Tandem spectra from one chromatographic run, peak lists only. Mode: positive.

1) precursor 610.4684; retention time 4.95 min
165.090|22.1
431.389|100.0
575.472|3.5
593.448|5.3
610.462|71.1

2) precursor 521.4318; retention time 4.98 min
59.063|23.9
88.112|2.6
103.129|1.1
360.235|1.1
416.366|4.8
434.293|0.9
434.371|3.1
461.300|1.3
521.429|100.0

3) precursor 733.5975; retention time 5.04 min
184.073|28.6
675.542|100.0
733.596|16.2

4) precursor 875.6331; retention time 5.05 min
184.072|17.0
301.143|3.5
413.267|100.0
638.419|11.6
697.521|32.9
697.539|6.3
773.507|5.7
774.533|5.7
815.464|19.6
817.426|5.8
817.576|56.2
875.640|57.9

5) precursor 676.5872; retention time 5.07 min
125.000|4.8
184.073|100.0
185.076|38.7
658.538|7.9
674.385|3.6

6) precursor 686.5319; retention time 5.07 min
184.074|37.2
492.471|3.0
514.463|23.4
638.453|34.9
639.457|3.9
675.544|100.0
676.547|9.3
686.527|21.3

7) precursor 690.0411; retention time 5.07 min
86.096|3.4
184.072|4.4
468.476|6.0
469.469|6.0
492.475|6.2
498.488|24.6
499.483|4.1
499.497|19.7
514.455|8.4
514.481|8.4
515.462|19.0
622.482|36.7
623.465|13.9
623.491|22.0
638.459|27.0
639.438|14.1
639.463|15.2
681.545|100.0
682.563|93.0
690.036|58.5

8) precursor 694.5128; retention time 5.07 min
280.261|2.0
348.236|0.7
448.784|1.6
474.470|5.6
492.478|8.1
493.476|0.7
579.535|20.5
624.393|0.9
654.406|1.3
654.424|1.7
664.978|5.3
664.994|1.0
665.485|1.2
675.553|0.8
692.308|0.7
694.517|100.0

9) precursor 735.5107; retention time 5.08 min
184.073|27.0
185.077|8.3
514.459|7.0
617.180|28.6
638.451|10.7
675.218|4.2
676.469|6.5
676.500|3.1
676.550|15.0
677.551|100.0
697.525|16.8
705.503|5.5
706.018|3.2

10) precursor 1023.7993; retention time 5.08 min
184.072|11.1
501.483|3.6
514.461|5.5
518.494|17.3
519.496|21.7
536.497|6.6
537.500|4.4
638.457|14.9
675.542|100.0
676.539|6.9
681.558|7.8
697.519|71.3
698.502|5.0
698.527|5.4
843.586|5.5
861.613|3.6
1003.001|3.4
1005.649|62.0
1023.797|64.4

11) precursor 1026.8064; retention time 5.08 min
514.455|8.4
522.503|6.1
622.476|4.1
638.448|19.2
681.554|22.6
681.590|4.4
697.526|100.0
698.519|9.4
698.546|5.3
700.521|7.1
1008.652|3.2
1026.796|40.3

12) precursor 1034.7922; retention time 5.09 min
514.457|4.8
638.449|21.4
697.524|100.0
698.530|7.2
1034.799|44.4

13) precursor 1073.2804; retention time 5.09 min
104.111|3.8
514.459|9.7
638.447|22.6
638.464|4.5
638.490|9.0
639.470|5.4
697.526|100.0
697.562|4.7
698.518|16.5
698.542|15.6
713.470|19.1
907.423|4.8
1011.429|8.5
1011.505|10.2
1013.129|3.4
1013.470|3.4
1042.016|6.9
1042.185|6.9
1042.754|8.6
1043.290|5.8
1055.362|3.5
1073.286|97.1

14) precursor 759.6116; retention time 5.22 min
184.073|25.7
701.559|100.0
759.609|18.4

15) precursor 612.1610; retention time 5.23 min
207.033|11.7
223.063|22.7
266.997|6.7
281.051|100.0
297.084|56.5
299.062|8.2
355.070|77.8
371.099|5.6
373.080|7.8
595.137|21.7
612.166|61.3

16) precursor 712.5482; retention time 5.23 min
184.073|34.0
540.472|19.1
664.464|30.5
701.559|100.0
702.567|10.4
712.540|31.3

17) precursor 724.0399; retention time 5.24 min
146.981|3.0
500.480|3.1
540.473|76.0
541.477|59.6
664.466|88.0
665.468|100.0
724.049|14.2

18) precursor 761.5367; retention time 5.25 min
184.073|20.2
185.075|5.2
664.476|3.4
702.565|16.3
703.565|100.0
723.542|12.4
731.523|5.9
761.544|26.9

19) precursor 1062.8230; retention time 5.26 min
184.073|12.8
540.463|7.3
664.440|6.8
664.472|11.1
665.460|4.5
701.566|98.3
701.621|3.7
702.549|6.5
723.539|100.0
724.528|9.6
724.567|10.8
725.539|3.8
1062.821|93.7

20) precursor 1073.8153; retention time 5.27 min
540.470|3.5
664.468|13.1
723.542|100.0
724.540|9.6
1073.815|58.5

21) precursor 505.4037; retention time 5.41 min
59.063|100.0
115.086|7.5
166.087|4.5
179.071|4.7
266.116|7.6
392.230|9.2
422.243|3.6
427.337|7.2
430.382|4.8
445.372|22.0

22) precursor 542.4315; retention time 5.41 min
114.065|20.7
165.090|4.0
225.005|16.7
235.026|3.2
235.040|4.7
253.035|8.6
483.258|3.4
495.296|4.6
507.340|58.4
525.348|2.4
525.410|3.5
542.429|100.0

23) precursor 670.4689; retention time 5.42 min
119.088|15.2
267.283|14.9
413.323|22.0
515.366|13.0
515.387|5.2
533.369|35.6
653.437|100.0
653.466|8.8
670.470|80.0

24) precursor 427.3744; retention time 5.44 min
69.073|4.2
88.120|3.2
101.104|5.1
102.133|6.8
121.099|23.3
139.113|32.6
149.093|4.1
165.094|15.2
185.122|100.0
203.136|7.2
297.245|8.8
315.256|15.0
344.200|9.4
410.409|30.9
427.379|83.7

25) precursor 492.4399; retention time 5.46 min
100.116|3.8
101.113|7.5
102.129|82.1
149.021|8.0
163.115|4.0
165.091|4.3
167.034|3.1
251.047|4.1
307.107|6.6
363.175|25.3
391.278|3.8
419.223|3.5
419.240|8.3
429.374|100.0
447.349|14.7
475.291|12.9
475.314|6.8

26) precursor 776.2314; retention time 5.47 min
147.066|1.8
207.033|2.9
223.064|9.0
267.000|9.5
281.052|24.3
297.083|9.3
341.019|21.9
355.071|52.1
371.103|56.1
389.113|3.8
415.037|4.2
429.090|30.7
445.122|33.2
503.108|21.4
519.139|7.6
593.451|10.8
717.447|10.9
741.196|23.7
776.233|100.0

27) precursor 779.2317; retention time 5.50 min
184.073|6.3
223.064|2.5
266.997|1.8
281.050|5.0
282.051|3.9
283.048|3.5
298.082|1.8
341.019|3.3
342.019|3.3
343.015|3.9
344.014|2.5
355.069|7.5
356.072|10.0
357.069|10.1
358.068|6.8
371.101|7.4
372.103|10.6
373.097|9.8
374.099|7.5
429.089|2.5
430.087|4.5
431.086|4.9
432.085|6.4
445.119|2.8
446.120|5.3
447.118|5.6
448.119|6.3
504.107|2.9
505.108|3.7
506.108|5.2
522.139|2.1
730.540|3.1
744.189|12.9
752.511|4.0
753.523|4.0
779.227|100.0

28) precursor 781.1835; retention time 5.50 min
124.999|3.1
184.073|100.0
185.076|11.8
358.071|3.0
750.013|3.9
781.191|87.5

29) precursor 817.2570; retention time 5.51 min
59.063|4.3
184.074|9.3
730.537|100.0
817.258|45.6

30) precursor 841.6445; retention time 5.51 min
184.073|14.1
754.535|100.0
783.565|12.4

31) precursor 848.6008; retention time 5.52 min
184.075|8.5
238.255|3.8
250.252|17.7
488.480|13.9
506.493|71.9
524.503|18.5
665.512|19.5
668.543|3.6
731.537|10.7
752.514|12.0
761.444|9.1
788.498|3.4
789.499|41.5
790.543|7.1
790.573|4.1
804.567|4.2
817.520|5.8
830.596|100.0

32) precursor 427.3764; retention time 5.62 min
57.074|4.9
69.080|5.7
71.087|5.1
83.085|3.1
100.115|5.3
101.109|3.5
102.127|3.5
121.105|10.4
139.113|24.3
149.019|3.4
165.089|19.5
165.097|12.4
178.170|3.7
185.119|100.0
187.115|3.8
201.112|6.9
203.102|3.9
203.131|14.1
205.122|13.2
217.117|6.8
231.143|5.3
297.241|15.1
315.250|11.5
315.269|3.7
319.195|33.5
326.179|5.0
340.208|7.7
345.275|5.1
369.219|4.0
385.191|4.1
397.754|13.3
398.254|11.5
399.370|9.7
410.223|5.6
410.411|12.1

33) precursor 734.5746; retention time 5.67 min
184.073|17.5
185.074|2.2
186.082|2.9
264.268|3.3
282.277|4.5
300.296|1.4
356.973|1.5
391.275|2.7
518.484|3.1
536.509|6.5
554.508|33.1
572.505|10.0
572.528|42.2
593.447|5.6
609.257|4.6
616.150|6.5
616.177|12.5
616.201|3.3
674.224|2.8
676.474|2.1
711.605|2.1
712.537|5.4
713.540|1.4
734.571|100.0

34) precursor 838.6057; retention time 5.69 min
184.074|10.9
780.552|100.0
838.606|23.7

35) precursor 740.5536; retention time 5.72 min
146.985|0.9
184.072|16.0
185.078|1.1
542.496|1.3
551.504|2.6
557.448|1.8
595.458|1.4
599.474|3.6
599.505|2.9
599.537|1.4
666.485|3.4
681.427|1.9
681.490|2.4
703.578|14.0
719.446|5.0
722.550|1.0
724.543|2.0
725.556|18.7
740.545|100.0

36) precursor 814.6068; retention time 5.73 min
184.074|12.5
756.554|100.0
814.605|25.7

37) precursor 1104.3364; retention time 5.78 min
184.074|15.9
542.492|4.0
666.482|13.8
703.573|100.0
704.576|12.5
725.555|92.2
726.558|13.7
780.553|12.5
802.535|17.9
1104.330|45.0

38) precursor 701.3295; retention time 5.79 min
184.074|100.0

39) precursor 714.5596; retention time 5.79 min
184.073|36.2
542.493|22.1
573.487|30.8
666.486|36.3
667.490|3.6
703.576|100.0
704.580|10.1

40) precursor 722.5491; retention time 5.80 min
184.074|2.1
264.267|0.8
280.264|1.0
346.014|0.7
371.269|0.6
462.792|1.8
502.497|6.3
520.511|7.0
652.434|0.7
656.421|0.5
682.444|3.8
693.012|6.1
693.522|0.8
722.547|100.0

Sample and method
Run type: pooled QC
Method: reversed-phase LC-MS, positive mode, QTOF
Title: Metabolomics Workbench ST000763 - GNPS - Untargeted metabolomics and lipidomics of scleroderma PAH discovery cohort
